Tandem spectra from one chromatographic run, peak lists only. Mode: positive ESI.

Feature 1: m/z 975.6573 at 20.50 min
90.9767 (2), 158.9646 (1), 226.9522 (2), 362.9269 (1), 430.9139 (1), 693.4047 (1), 815.5489 (1), 909.6096 (1), 973.6435 (18), 975.6581 (100)

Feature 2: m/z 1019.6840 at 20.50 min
226.9511 (1), 737.4285 (2), 1017.6685 (31), 1019.6835 (100)

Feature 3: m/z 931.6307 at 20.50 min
226.9519 (1), 649.3764 (1), 865.5853 (2), 929.6149 (10), 931.6309 (100)

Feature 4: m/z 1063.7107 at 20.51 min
226.9499 (3), 781.4536 (4), 903.5976 (2), 1061.6941 (46), 1063.7086 (100)

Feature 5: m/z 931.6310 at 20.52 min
90.9764 (1), 226.9519 (1), 649.3730 (1), 721.3961 (1), 929.6160 (20), 931.6311 (100)

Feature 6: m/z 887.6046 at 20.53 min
90.9762 (1), 226.9519 (1), 297.2788 (1), 885.5903 (8), 887.6051 (100)

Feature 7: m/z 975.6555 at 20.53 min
90.9765 (5), 158.9648 (2), 226.9507 (3), 362.9270 (2), 430.9147 (4), 909.6124 (2), 973.6427 (49), 975.6575 (100)

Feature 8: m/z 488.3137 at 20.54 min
487.3615 (8), 488.3136 (100)

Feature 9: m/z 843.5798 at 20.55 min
226.9524 (2), 841.5642 (5), 843.5800 (100)

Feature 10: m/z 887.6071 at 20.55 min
90.9769 (1), 226.9523 (2), 885.5906 (29), 887.6058 (100)

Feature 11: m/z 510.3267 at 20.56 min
510.3262 (100)

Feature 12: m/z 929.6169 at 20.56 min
184.8884 (4), 927.6147 (6), 929.6158 (100)

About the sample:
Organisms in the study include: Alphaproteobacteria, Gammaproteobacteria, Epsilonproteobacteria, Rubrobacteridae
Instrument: maXis
Study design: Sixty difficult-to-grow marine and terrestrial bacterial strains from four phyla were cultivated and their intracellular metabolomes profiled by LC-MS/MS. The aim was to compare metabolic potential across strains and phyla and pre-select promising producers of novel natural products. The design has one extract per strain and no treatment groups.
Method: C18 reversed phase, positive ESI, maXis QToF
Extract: acetone extract of biomass
Material: bacterial cells
Title: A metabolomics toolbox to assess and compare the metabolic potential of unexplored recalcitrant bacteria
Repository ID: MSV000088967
